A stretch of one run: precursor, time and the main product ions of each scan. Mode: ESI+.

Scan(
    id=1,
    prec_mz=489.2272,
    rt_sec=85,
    peaks=[(105.069, 18), (119.048, 6), (211.099, 3), (249.110, 7), (293.098, 7), (338.969, 2), (366.841, 3), (369.170, 14), (383.148, 5), (392.340, 3), (420.963, 2), (428.085, 2), (429.052, 6), (489.230, 100)]
)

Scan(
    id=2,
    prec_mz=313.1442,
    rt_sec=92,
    peaks=[(65.042, 3), (91.055, 73), (98.980, 2), (121.027, 4), (149.022, 100), (205.086, 29), (239.072, 4), (253.202, 3), (296.191, 3), (313.143, 57)]
)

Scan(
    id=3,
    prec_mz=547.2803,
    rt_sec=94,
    peaks=[(59.062, 11), (119.088, 2), (133.089, 1), (248.206, 2), (269.209, 1), (291.233, 1), (301.135, 1), (335.276, 2), (404.235, 1), (426.957, 1), (486.894, 1), (528.927, 1), (530.370, 9), (547.280, 100)]
)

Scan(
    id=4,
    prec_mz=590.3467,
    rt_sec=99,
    peaks=[(88.113, 23), (133.082, 2), (247.207, 2), (291.232, 3), (427.302, 1), (441.320, 2), (447.256, 3), (477.032, 2), (503.238, 2), (528.760, 1), (555.126, 1), (573.366, 1), (573.397, 7), (590.351, 100)]
)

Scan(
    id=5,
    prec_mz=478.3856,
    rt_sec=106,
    peaks=[(59.062, 3), (88.072, 3), (88.113, 81), (167.989, 8), (225.102, 3), (281.056, 4), (355.067, 4), (357.887, 4), (377.133, 6), (417.969, 2), (460.226, 2), (460.347, 2), (461.265, 11), (478.387, 100)]
)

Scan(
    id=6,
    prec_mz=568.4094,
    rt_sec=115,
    peaks=[(104.107, 2), (184.073, 12), (492.344, 7), (510.355, 100), (568.409, 15)]
)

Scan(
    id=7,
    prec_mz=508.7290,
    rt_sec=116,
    peaks=[(59.065, 17), (184.070, 46), (492.349, 100)]
)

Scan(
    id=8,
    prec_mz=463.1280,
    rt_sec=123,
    peaks=[(149.044, 9), (167.055, 4), (207.032, 37), (223.064, 61), (265.021, 7), (267.000, 14), (281.051, 100), (297.083, 42), (341.020, 5), (355.071, 28), (371.102, 34), (429.087, 6), (445.120, 11), (463.133, 25)]
)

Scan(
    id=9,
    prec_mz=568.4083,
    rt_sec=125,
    peaks=[(104.106, 2), (184.072, 41), (492.343, 6), (510.355, 100)]
)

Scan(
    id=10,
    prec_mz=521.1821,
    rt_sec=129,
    peaks=[(59.062, 31), (133.086, 1), (400.953, 3), (458.823, 1), (458.894, 1), (460.889, 2), (476.926, 1), (504.315, 2), (521.185, 100)]
)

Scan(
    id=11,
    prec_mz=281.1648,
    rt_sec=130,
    peaks=[(93.033, 2), (94.036, 2), (122.032, 4), (123.032, 4), (149.023, 54), (150.026, 73), (151.029, 100), (194.926, 2), (205.084, 3), (206.088, 7), (207.092, 15), (265.023, 3), (281.162, 21)]
)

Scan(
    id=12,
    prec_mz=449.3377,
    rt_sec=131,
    peaks=[(59.062, 38), (88.113, 1), (171.148, 5), (449.338, 100)]
)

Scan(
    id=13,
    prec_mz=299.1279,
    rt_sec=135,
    peaks=[(59.063, 8), (96.952, 16), (130.938, 65), (151.028, 10), (153.013, 8), (180.975, 7), (187.000, 100), (243.063, 38), (257.960, 7), (281.053, 5), (281.208, 6), (281.260, 5), (282.168, 5), (299.130, 84)]
)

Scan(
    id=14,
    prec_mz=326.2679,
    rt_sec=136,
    peaks=[(88.115, 11), (98.985, 15), (117.090, 9), (155.031, 22), (174.991, 14), (229.102, 11), (264.270, 16), (266.035, 9), (281.182, 10), (285.171, 96), (308.257, 100), (309.226, 58), (309.269, 11), (326.273, 81)]
)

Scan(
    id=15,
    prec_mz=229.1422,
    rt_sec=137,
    peaks=[(59.062, 76), (83.082, 20), (86.022, 33), (95.967, 37), (97.064, 21), (102.089, 22), (111.089, 23), (127.951, 100), (128.075, 31), (146.921, 26), (169.088, 35), (187.115, 25), (187.142, 37), (211.125, 31)]
)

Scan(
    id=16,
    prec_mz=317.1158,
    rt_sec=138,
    peaks=[(88.112, 1), (98.976, 2), (136.937, 1), (191.172, 1), (196.876, 2), (256.963, 41), (257.974, 4), (282.135, 1), (282.197, 2), (282.257, 3), (298.897, 3), (298.983, 2), (300.267, 5), (317.116, 100)]
)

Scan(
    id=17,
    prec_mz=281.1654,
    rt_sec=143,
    peaks=[(121.029, 5), (122.031, 4), (123.032, 3), (149.022, 52), (150.026, 81), (151.028, 100), (205.086, 4), (206.089, 8), (207.091, 17), (281.166, 24)]
)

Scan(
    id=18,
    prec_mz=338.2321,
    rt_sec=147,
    peaks=[(59.062, 100), (60.065, 18), (60.083, 12), (149.021, 4), (205.090, 2), (219.008, 2), (225.131, 2), (256.966, 5), (277.958, 2), (279.098, 4), (279.157, 4), (280.097, 5), (321.148, 2), (321.211, 2)]
)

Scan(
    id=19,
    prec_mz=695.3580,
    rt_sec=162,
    peaks=[(59.062, 2), (580.538, 100), (695.363, 52)]
)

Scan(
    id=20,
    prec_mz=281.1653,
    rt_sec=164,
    peaks=[(121.028, 4), (122.031, 4), (123.033, 3), (149.022, 56), (150.026, 82), (151.028, 100), (205.085, 4), (206.090, 9), (207.091, 19), (281.165, 26)]
)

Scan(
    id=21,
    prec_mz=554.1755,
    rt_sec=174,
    peaks=[(207.032, 8), (223.062, 25), (266.999, 16), (281.051, 20), (297.082, 6), (341.018, 3), (355.070, 67), (371.102, 100), (429.089, 2), (445.121, 3), (519.141, 6), (537.150, 11), (554.176, 32)]
)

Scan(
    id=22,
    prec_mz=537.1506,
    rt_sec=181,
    peaks=[(73.048, 2), (207.033, 4), (223.064, 19), (266.999, 20), (281.053, 21), (282.052, 4), (297.078, 4), (341.023, 4), (355.072, 71), (371.104, 100), (372.938, 4), (476.872, 2), (519.143, 7)]
)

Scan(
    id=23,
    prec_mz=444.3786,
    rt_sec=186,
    peaks=[(59.062, 26), (88.114, 2), (185.115, 6), (301.139, 2), (309.210, 19), (310.214, 58), (315.250, 2), (327.221, 2), (384.246, 10), (409.264, 3), (427.312, 1), (427.342, 3), (427.378, 10), (444.382, 100)]
)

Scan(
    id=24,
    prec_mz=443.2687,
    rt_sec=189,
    peaks=[(309.208, 91), (327.219, 2), (383.248, 12), (443.266, 100)]
)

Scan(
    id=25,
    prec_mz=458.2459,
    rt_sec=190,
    peaks=[(145.973, 3), (153.016, 3), (169.978, 2), (205.998, 14), (271.274, 2), (315.177, 3), (324.185, 43), (327.291, 18), (398.227, 9), (398.295, 4), (423.321, 2), (440.231, 19), (441.318, 7), (458.243, 100)]
)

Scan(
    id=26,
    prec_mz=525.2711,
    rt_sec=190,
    peaks=[(213.003, 4), (391.214, 20), (465.250, 100), (525.271, 40)]
)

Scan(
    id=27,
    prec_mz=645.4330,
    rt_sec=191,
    peaks=[(301.141, 100), (367.281, 14), (645.433, 29)]
)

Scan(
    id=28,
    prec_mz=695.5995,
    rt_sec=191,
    peaks=[(351.307, 100), (580.536, 33), (695.601, 37)]
)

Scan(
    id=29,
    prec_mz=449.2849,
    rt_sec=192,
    peaks=[(59.063, 77), (104.992, 6), (315.226, 8), (367.281, 100), (389.265, 19), (449.284, 38)]
)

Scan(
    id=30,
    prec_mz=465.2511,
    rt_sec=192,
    peaks=[(74.097, 8), (208.027, 2), (212.993, 2), (213.017, 1), (301.133, 4), (323.230, 6), (375.224, 1), (383.248, 6), (383.273, 4), (391.201, 11), (391.221, 9), (405.226, 21), (448.277, 3), (465.253, 100)]
)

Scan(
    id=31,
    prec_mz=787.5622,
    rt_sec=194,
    peaks=[(309.210, 14), (383.235, 2), (383.253, 4), (401.268, 2), (443.267, 73), (635.493, 5), (653.504, 7), (727.535, 26), (787.558, 100)]
)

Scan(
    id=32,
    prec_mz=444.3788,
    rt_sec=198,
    peaks=[(59.063, 31), (185.120, 6), (301.141, 4), (309.208, 6), (310.209, 11), (310.227, 4), (324.240, 5), (341.015, 3), (384.254, 4), (386.310, 5), (409.264, 7), (426.317, 6), (427.379, 4), (444.382, 100)]
)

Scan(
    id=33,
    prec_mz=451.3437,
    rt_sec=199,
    peaks=[(59.063, 31), (60.067, 7), (60.083, 2), (88.111, 2), (149.018, 1), (173.070, 1), (173.079, 4), (227.090, 2), (315.230, 1), (346.939, 2), (346.993, 1), (363.007, 2), (392.282, 2), (451.346, 100)]
)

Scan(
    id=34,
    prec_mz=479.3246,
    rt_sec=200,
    peaks=[(59.062, 14), (88.112, 100), (89.116, 22), (479.324, 50)]
)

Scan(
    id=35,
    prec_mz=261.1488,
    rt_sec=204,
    peaks=[(98.975, 100), (99.979, 45), (140.004, 33), (141.001, 19), (158.996, 16), (159.035, 40), (159.995, 21), (160.039, 27), (200.057, 16), (201.058, 29), (201.079, 6), (220.050, 10), (220.060, 18), (226.111, 10)]
)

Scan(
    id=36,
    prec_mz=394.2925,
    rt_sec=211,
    peaks=[(57.072, 8), (116.145, 9), (149.021, 65), (150.025, 99), (151.027, 100), (152.029, 30), (168.034, 12), (169.039, 22), (170.043, 12), (195.122, 14), (264.160, 8), (271.976, 9), (377.273, 11), (377.328, 7)]
)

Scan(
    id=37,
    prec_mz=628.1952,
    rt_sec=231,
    peaks=[(207.031, 6), (223.063, 24), (241.074, 3), (266.998, 18), (281.051, 18), (297.082, 8), (341.016, 18), (355.070, 85), (371.101, 100), (429.088, 15), (445.119, 30), (593.158, 8), (611.168, 7), (628.195, 79)]
)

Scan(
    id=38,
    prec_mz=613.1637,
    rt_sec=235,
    peaks=[(223.087, 9), (301.142, 20), (335.125, 100), (356.067, 9), (357.063, 15), (371.112, 7), (372.106, 4), (373.093, 23), (413.256, 13), (488.053, 21), (553.013, 7), (553.198, 5), (568.976, 5), (595.182, 6)]
)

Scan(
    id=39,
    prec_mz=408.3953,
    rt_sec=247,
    peaks=[(71.087, 3), (113.132, 3), (149.023, 100), (167.033, 14), (261.149, 4), (279.159, 10), (391.285, 62)]
)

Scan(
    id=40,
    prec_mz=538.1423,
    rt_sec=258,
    peaks=[(191.001, 3), (207.032, 43), (223.063, 100), (225.041, 2), (281.051, 81), (297.082, 13), (299.061, 20), (503.108, 9), (521.117, 46), (538.143, 46)]
)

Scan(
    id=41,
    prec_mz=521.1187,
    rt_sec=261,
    peaks=[(102.127, 3), (128.955, 3), (129.103, 3), (191.001, 4), (207.032, 41), (223.062, 71), (265.020, 4), (281.051, 100), (297.082, 14), (299.060, 12), (460.928, 7), (503.107, 12), (504.312, 9), (521.122, 46)]
)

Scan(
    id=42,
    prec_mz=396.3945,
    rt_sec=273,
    peaks=[(59.062, 82), (118.085, 3), (118.123, 4), (338.339, 3), (379.299, 4), (396.395, 100)]
)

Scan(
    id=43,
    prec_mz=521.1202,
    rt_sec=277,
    peaks=[(102.127, 10), (207.035, 36), (223.065, 87), (281.053, 91), (297.084, 14), (299.064, 14), (400.977, 39), (415.034, 15), (442.837, 14), (503.098, 14), (503.119, 21), (504.309, 15), (512.782, 8), (521.119, 100)]
)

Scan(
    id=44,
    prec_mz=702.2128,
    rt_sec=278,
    peaks=[(223.062, 9), (266.998, 6), (281.051, 12), (297.080, 8), (315.095, 3), (341.017, 16), (355.069, 42), (371.102, 44), (429.089, 31), (445.119, 31), (519.135, 3), (667.175, 9), (685.190, 3), (702.212, 100)]
)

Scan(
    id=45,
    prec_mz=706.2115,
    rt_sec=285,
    peaks=[(343.017, 6), (357.068, 15), (358.068, 6), (359.067, 7), (373.100, 16), (374.099, 7), (375.098, 7), (431.088, 10), (433.086, 9), (447.118, 10), (448.118, 6), (449.117, 9), (671.175, 10), (706.210, 100)]
)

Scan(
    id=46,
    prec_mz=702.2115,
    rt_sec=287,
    peaks=[(223.063, 10), (266.999, 6), (281.051, 11), (297.082, 7), (315.094, 3), (341.018, 17), (355.070, 44), (371.101, 47), (429.089, 32), (445.120, 34), (519.140, 3), (667.178, 12), (685.187, 2), (702.214, 100)]
)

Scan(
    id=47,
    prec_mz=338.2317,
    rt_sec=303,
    peaks=[(59.062, 100), (60.065, 18), (60.082, 12), (88.112, 3), (97.103, 3), (135.118, 3), (149.022, 4), (256.264, 7), (279.160, 3), (280.097, 4), (303.279, 2), (303.299, 6), (303.314, 3), (321.314, 20)]
)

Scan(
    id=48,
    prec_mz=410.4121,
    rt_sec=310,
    peaks=[(59.062, 37), (132.138, 21), (149.022, 32), (150.026, 26), (151.028, 16), (167.035, 5), (168.034, 5), (169.041, 3), (280.158, 3), (281.165, 6), (352.351, 7), (393.291, 57), (393.378, 2), (410.410, 100)]
)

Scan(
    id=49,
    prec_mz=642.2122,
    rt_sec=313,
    peaks=[(223.063, 6), (237.078, 13), (266.996, 8), (281.050, 12), (297.085, 5), (341.018, 9), (355.070, 64), (371.102, 47), (429.086, 9), (445.122, 17), (593.163, 17), (607.159, 2), (625.413, 6), (642.214, 100)]
)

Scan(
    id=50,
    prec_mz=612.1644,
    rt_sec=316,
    peaks=[(207.032, 12), (223.063, 25), (265.019, 2), (266.999, 6), (281.051, 98), (297.082, 61), (299.062, 9), (355.070, 78), (371.101, 5), (373.080, 9), (595.138, 30), (612.165, 100)]
)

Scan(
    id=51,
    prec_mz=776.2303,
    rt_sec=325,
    peaks=[(223.063, 4), (266.999, 4), (281.051, 11), (297.083, 4), (341.018, 10), (355.069, 29), (371.101, 32), (389.111, 2), (429.087, 17), (445.119, 20), (503.108, 12), (519.141, 4), (741.196, 13), (776.234, 100)]
)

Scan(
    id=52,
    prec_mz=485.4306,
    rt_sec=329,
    peaks=[(59.062, 26), (132.134, 1), (207.074, 1), (256.259, 1), (256.279, 1), (301.149, 2), (320.990, 1), (324.226, 1), (360.261, 1), (364.969, 1), (467.448, 1), (467.472, 1), (468.358, 5), (485.431, 100)]
)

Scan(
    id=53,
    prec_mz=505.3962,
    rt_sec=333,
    peaks=[(59.062, 22), (115.085, 1), (149.016, 2), (262.975, 2), (280.165, 1), (301.140, 2), (391.292, 1), (392.284, 4), (392.301, 1), (470.350, 1), (487.216, 1), (488.214, 1), (497.344, 1), (505.402, 100)]
)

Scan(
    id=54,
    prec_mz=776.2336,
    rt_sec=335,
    peaks=[(223.062, 5), (267.000, 4), (281.050, 9), (297.084, 5), (341.018, 9), (355.071, 22), (371.101, 27), (389.111, 2), (429.086, 12), (445.122, 15), (503.114, 9), (519.135, 3), (741.199, 12), (776.232, 100)]
)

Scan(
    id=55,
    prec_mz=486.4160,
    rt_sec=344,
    peaks=[(57.073, 4), (59.061, 3), (71.086, 6), (85.101, 6), (99.117, 3), (101.022, 5), (155.178, 4), (169.193, 6), (183.210, 4), (199.096, 15), (253.288, 33), (353.305, 31), (469.389, 89), (486.419, 100)]
)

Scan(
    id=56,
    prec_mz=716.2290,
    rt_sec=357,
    peaks=[(223.063, 2), (237.079, 9), (266.997, 3), (281.051, 7), (297.082, 3), (341.018, 14), (355.070, 28), (371.102, 23), (429.089, 32), (445.120, 18), (651.146, 2), (667.179, 14), (681.194, 7), (716.232, 100)]
)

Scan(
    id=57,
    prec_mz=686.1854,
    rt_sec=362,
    peaks=[(149.023, 8), (223.064, 8), (267.001, 7), (279.159, 9), (281.052, 17), (297.083, 7), (341.019, 3), (355.071, 63), (371.102, 57), (373.081, 5), (391.286, 26), (429.091, 8), (669.166, 3), (686.185, 100)]
)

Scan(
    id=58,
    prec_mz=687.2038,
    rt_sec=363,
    peaks=[(149.023, 13), (223.063, 19), (266.999, 14), (279.160, 15), (281.052, 30), (282.053, 27), (297.083, 13), (355.071, 83), (356.072, 100), (371.101, 65), (372.102, 83), (391.283, 24), (392.289, 37), (430.089, 21)]
)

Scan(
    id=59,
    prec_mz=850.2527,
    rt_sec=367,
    peaks=[(223.062, 5), (266.998, 6), (281.050, 15), (297.081, 6), (341.018, 16), (355.069, 56), (371.101, 49), (429.088, 24), (445.120, 32), (503.107, 10), (519.139, 6), (577.126, 5), (815.215, 27), (850.250, 100)]
)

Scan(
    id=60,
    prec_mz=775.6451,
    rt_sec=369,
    peaks=[(184.073, 20), (717.590, 100), (775.644, 18)]
)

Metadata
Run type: standard
Material: lipid standards
Method: reversed-phase LC-MS QTOF positive mode
Project: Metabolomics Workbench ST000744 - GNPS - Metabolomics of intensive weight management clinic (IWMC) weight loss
